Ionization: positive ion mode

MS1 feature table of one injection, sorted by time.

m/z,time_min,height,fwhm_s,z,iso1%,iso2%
102.010,17.91,1.1e1,6,-,-,-
112.959,17.92,5.0e1,9,-,-,-
131.971,17.92,2.0e1,6,-,-,-
359.821,17.92,1.4e1,4,-,-,-
110.522,17.93,3.0e1,8,-,-,-
117.937,17.93,1.8e1,5,-,-,-
145.934,17.94,3.9e1,5,-,-,-
126.965,17.94,2.3e1,3,-,-,-
137.989,17.94,2.3e1,5,-,-,-
270.896,17.95,3.6e1,6,-,-,-
176.978,17.95,2.0e1,9,-,-,-
136.466,17.95,1.7e1,7,-,-,-
127.459,17.95,1.5e1,5,-,-,-
146.978,17.96,3.0e1,6,-,-,-
109.021,17.96,1.7e1,10,-,-,-
148.473,17.96,1.4e1,7,-,-,-
642.639,17.96,1.2e1,6,-,-,-
275.891,17.97,6.3e1,16,-,-,-
156.970,17.97,3.3e1,9,-,-,-
262.867,17.97,3.2e1,6,-,-,-
406.793,17.97,2.5e1,5,-,-,-
102.094,17.97,1.4e1,8,-,-,-
112.518,17.97,1.1e1,4,-,-,-
208.423,17.98,1.3e1,9,-,-,-
512.828,17.99,4.1e1,8,-,-,-
299.912,17.99,3.8e1,5,-,-,-
480.728,17.99,3.6e1,5,-,-,-
294.854,17.99,1.5e1,4,-,-,-
180.993,17.99,1.5e1,9,-,-,-
404.803,17.99,1.4e1,5,-,-,-
109.024,18.01,1.4e1,12,-,-,-
137.995,18.01,1.2e1,3,-,-,-
156.002,18.02,2.7e1,3,-,-,-
244.877,18.02,2.3e1,4,-,-,-
136.462,18.02,2.0e1,13,-,-,-
238.377,18.02,1.6e1,9,-,-,-
304.894,18.03,4.3e1,10,-,-,-
285.907,18.03,2.1e1,3,-,-,-
131.976,18.04,2.2e1,8,-,-,-
146.979,18.04,1.9e1,6,-,-,-
318.792,18.05,3.5e1,4,-,-,-
305.905,18.05,2.3e1,6,-,-,-
364.794,18.07,1.5e1,5,-,-,-
406.798,18.07,1.5e1,8,-,-,-
513.826,18.07,1.3e1,6,-,-,-
595.671,18.07,1.2e1,3,-,-,-
241.884,18.08,3.3e1,7,-,-,-
149.958,18.09,1.9e1,5,-,-,-
299.907,18.09,1.6e1,5,-,-,-
453.794,18.10,3.5e1,4,-,-,-
264.871,18.10,1.6e1,4,-,-,-
201.009,18.10,3.7e1,6,-,-,-
218.875,18.10,1.9e1,6,-,-,-
257.900,18.10,1.5e1,4,-,-,-
244.873,18.11,3.7e1,8,-,-,-
303.889,18.11,3.5e1,8,-,-,-
114.967,18.13,6.2e1,17,-,-,-
184.987,18.13,2.5e1,8,-,-,-
140.956,18.14,2.3e1,4,-,-,-
597.643,18.14,1.4e1,4,-,-,-
318.792,18.15,3.2e1,5,-,-,-
512.835,18.15,1.5e1,4,-,-,-
139.965,18.16,5.8e1,5,-,-,-
169.978,18.16,1.4e1,4,-,-,-
183.988,18.17,1.7e1,8,-,-,-
262.869,18.18,1.8e1,5,-,-,-
126.973,18.18,1.4e1,5,-,-,-
110.521,18.18,1.3e1,6,-,-,-
140.996,18.18,1.3e1,6,-,-,-
305.909,18.19,2.2e1,3,1,29,-
117.965,18.20,1.2e1,6,-,-,-
248.860,18.20,1.0e1,8,-,-,-
218.877,18.21,1.3e1,4,-,-,-
143.964,18.21,4.4e1,7,-,-,-
276.900,18.21,2.9e1,6,-,-,-
259.890,18.22,2.5e1,3,-,-,-
509.724,18.22,1.4e1,5,-,-,-
111.969,18.24,4.6e1,5,-,-,-
115.968,18.25,2.6e1,4,-,-,-
131.969,18.25,1.2e1,4,-,-,-
117.937,18.27,1.4e1,3,-,-,-
114.971,18.27,4.4e1,4,-,-,-
143.961,18.28,3.4e1,8,-,-,-
117.964,18.29,1.3e1,4,-,-,-
112.962,18.31,1.6e1,9,-,-,-
100.512,18.31,1.3e1,7,-,-,-
256.902,18.32,1.1e1,6,-,-,-
303.893,18.36,1.3e1,4,-,-,-
184.970,18.36,1.1e1,6,-,-,-
142.963,18.37,5.3e1,15,-,-,-
263.870,18.38,2.6e1,3,-,-,-
112.018,18.38,1.1e1,5,-,-,-
155.003,18.38,5.2e1,4,-,-,-
159.972,18.38,4.8e1,9,-,-,-
258.888,18.39,5.7e1,10,-,-,-
115.973,18.39,1.9e1,5,-,-,-
185.989,18.42,2.5e1,3,-,-,-
100.936,18.43,1.4e1,3,-,-,-
135.945,18.43,1.2e1,5,-,-,-
143.965,18.45,3.8e1,12,-,-,-
115.965,18.45,1.5e1,9,-,-,-
182.984,18.46,3.9e1,5,-,-,-
146.959,18.46,1.1e1,3,-,-,-
139.966,18.47,3.8e1,7,-,-,-
155.001,18.47,3.5e1,3,-,-,-
186.961,18.49,3.1e1,9,-,-,-
143.962,18.52,4.0e1,5,-,-,-
155.006,18.52,3.7e1,8,-,-,-
145.933,18.52,3.6e1,3,-,-,-
182.980,18.54,3.2e1,4,-,-,-
128.956,18.55,3.8e1,5,-,-,-
246.871,18.55,3.3e1,8,-,-,-
263.869,18.55,2.0e1,4,-,-,-
453.784,18.57,1.1e1,4,-,-,-
146.939,18.58,1.6e1,3,-,-,-
102.094,18.58,1.4e1,6,-,-,-
115.970,18.58,1.1e1,5,-,-,-
160.994,18.59,1.5e1,8,-,-,-
363.793,18.60,1.1e1,4,-,-,-
139.966,18.62,3.8e1,6,-,-,-
107.953,18.66,1.2e1,6,-,-,-
186.963,18.67,3.0e1,8,-,-,-
163.943,18.68,1.4e1,9,-,-,-
128.954,18.69,3.0e1,20,-,-,-
140.965,18.69,1.1e1,3,-,-,-
143.965,18.70,3.6e1,10,-,-,-
142.965,18.70,3.6e1,6,-,-,-
246.865,18.71,2.1e1,8,-,-,-
262.872,18.71,1.1e1,4,-,-,-
155.004,18.71,3.0e1,7,-,-,-
118.946,18.72,5.1e1,52,-,-,-
117.938,18.72,2.8e1,29,-,-,-
258.893,18.73,3.0e1,4,-,-,-
114.967,18.73,1.5e1,4,-,-,-
117.936,18.75,2.4e1,7,-,-,-
135.947,18.76,2.9e1,21,-,-,-
142.970,18.78,2.2e1,4,-,-,-
263.874,18.79,1.3e1,3,-,-,-
160.990,18.83,1.5e1,5,-,-,-
102.093,18.85,2.2e1,5,-,-,-
155.007,18.86,2.4e1,4,-,-,-
185.988,18.86,1.2e1,3,-,-,-
142.963,18.87,2.8e1,6,-,-,-
182.976,18.88,1.3e1,4,-,-,-
145.933,18.90,3.5e1,4,-,-,-
186.957,18.92,2.1e1,6,-,-,-
158.965,18.93,5.2e1,27,-,-,-
408.795,18.97,1.4e1,5,-,-,-
143.965,19.01,3.2e1,14,-,-,-
117.937,19.02,2.9e1,7,-,-,-
135.946,19.04,2.8e1,10,-,-,-
258.893,19.04,1.6e1,5,-,-,-
246.867,19.06,1.8e1,3,-,-,-
159.969,19.06,1.3e1,6,-,-,-
107.952,19.10,1.3e1,8,-,-,-
258.897,19.12,1.5e1,6,-,-,-
145.932,19.13,1.9e1,3,-,-,-
135.950,19.14,3.0e1,7,-,-,-
155.007,19.16,2.6e1,9,-,-,-
146.941,19.16,1.7e1,17,-,-,-
117.939,19.17,2.8e1,17,-,-,-
130.972,19.19,1.9e1,5,-,-,-
163.945,19.20,1.2e1,4,-,-,-
160.995,19.20,1.1e1,6,-,-,-
159.975,19.22,1.4e1,5,-,-,-
185.989,19.22,1.1e1,4,-,-,-
139.964,19.25,1.6e1,4,-,-,-
102.090,19.27,1.2e1,5,-,-,-
143.962,19.28,2.8e1,6,-,-,-
163.944,19.29,1.4e1,4,-,-,-
155.005,19.30,2.3e1,7,-,-,-
130.969,19.32,2.0e1,11,-,-,-
128.954,19.34,2.4e1,5,-,-,-
117.936,19.37,2.7e1,6,-,-,-
135.948,19.39,2.9e1,16,-,-,-
118.947,19.39,2.8e1,4,-,-,-
128.952,19.40,2.5e1,2,-,-,-
107.954,19.40,1.5e1,6,-,-,-
